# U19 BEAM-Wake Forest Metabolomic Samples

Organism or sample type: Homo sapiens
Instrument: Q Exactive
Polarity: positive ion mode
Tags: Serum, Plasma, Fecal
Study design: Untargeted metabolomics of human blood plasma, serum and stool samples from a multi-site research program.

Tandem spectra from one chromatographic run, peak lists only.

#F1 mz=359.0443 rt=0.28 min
62.9822: 10%
80.9480: 10%
132.0035: 11%
134.0192: 5%
138.0530: 6%
146.0191: 5%
160.0346: 3%
199.9912: 22%
204.0247: 15%
226.0064: 4%
255.0329: 10%
257.0485: 10%
269.0486: 61%
270.0522: 7%
287.0591: 17%
301.0386: 15%
315.0541: 4%
359.0443: 100%

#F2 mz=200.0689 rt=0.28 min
80.9481: 68%
82.9451: 100%
139.0870: 5%
164.9303: 20%

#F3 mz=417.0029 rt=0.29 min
62.9822: 4%
80.9481: 7%
180.9043: 5%
199.9912: 32%
255.0330: 9%
269.0488: 5%
323.0204: 8%
337.0363: 6%
359.0439: 7%
381.0261: 100%
382.0298: 11%

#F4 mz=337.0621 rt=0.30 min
62.9822: 3%
132.0036: 17%
138.0530: 6%
146.0192: 6%
160.0346: 3%
164.0295: 3%
164.9302: 5%
175.0457: 8%
178.0090: 5%
203.0773: 14%
204.0248: 26%
217.0561: 7%
221.0874: 5%
233.0511: 6%
247.0668: 7%
261.0460: 3%
279.0565: 16%
337.0621: 100%

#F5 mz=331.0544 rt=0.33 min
56.9653: 4%
80.9481: 4%
82.9451: 6%
114.0667: 3%
142.9483: 6%
162.0140: 2%
162.0503: 4%
164.9303: 45%
199.0763: 2%
211.0698: 3%
225.0550: 7%
234.9817: 4%
243.0659: 5%
269.0448: 3%
287.0550: 11%
288.0589: 2%
305.0662: 2%
331.0543: 100%

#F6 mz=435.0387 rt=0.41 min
203.0773: 4%
204.0247: 12%
218.0766: 10%
279.0568: 6%
315.0799: 8%
331.0450: 6%
337.0625: 100%
338.0660: 12%

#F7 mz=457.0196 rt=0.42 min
164.9303: 13%
199.9911: 7%
204.0250: 6%
257.0489: 6%
269.0488: 25%
287.0590: 6%
301.0377: 4%
337.0620: 16%
359.0446: 100%
360.0472: 13%

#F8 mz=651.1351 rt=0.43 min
269.0490: 4%
315.0800: 100%
316.0843: 13%
359.0445: 29%
360.0476: 5%

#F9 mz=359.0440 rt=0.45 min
62.9822: 7%
91.8885: 3%
132.0035: 9%
134.0193: 4%
138.0530: 4%
160.0345: 3%
199.9913: 14%
204.0246: 14%
243.0331: 3%
255.0330: 7%
257.0485: 9%
269.0486: 47%
270.0520: 3%
287.0591: 16%
301.0387: 14%
315.0549: 4%
323.0208: 3%
359.0443: 100%

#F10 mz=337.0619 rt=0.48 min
62.9822: 2%
132.0036: 14%
138.0530: 6%
146.0192: 5%
160.0345: 2%
164.0295: 2%
175.0458: 7%
178.0091: 5%
203.0773: 12%
204.0247: 26%
205.0283: 2%
217.0562: 6%
221.0875: 5%
233.0511: 5%
247.0668: 7%
261.0459: 3%
279.0566: 14%
337.0622: 100%

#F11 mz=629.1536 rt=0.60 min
160.0607: 5%
204.0249: 8%
315.0802: 18%
337.0623: 100%
338.0658: 13%

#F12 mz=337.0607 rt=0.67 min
132.0037: 18%
138.0531: 6%
146.0193: 6%
160.0348: 3%
164.0297: 3%
175.0459: 6%
178.0089: 7%
197.0772: 4%
203.0773: 17%
204.0249: 29%
217.0564: 7%
221.0878: 5%
233.0513: 7%
247.0665: 6%
267.0459: 5%
279.0566: 18%
317.0567: 7%
337.0624: 100%
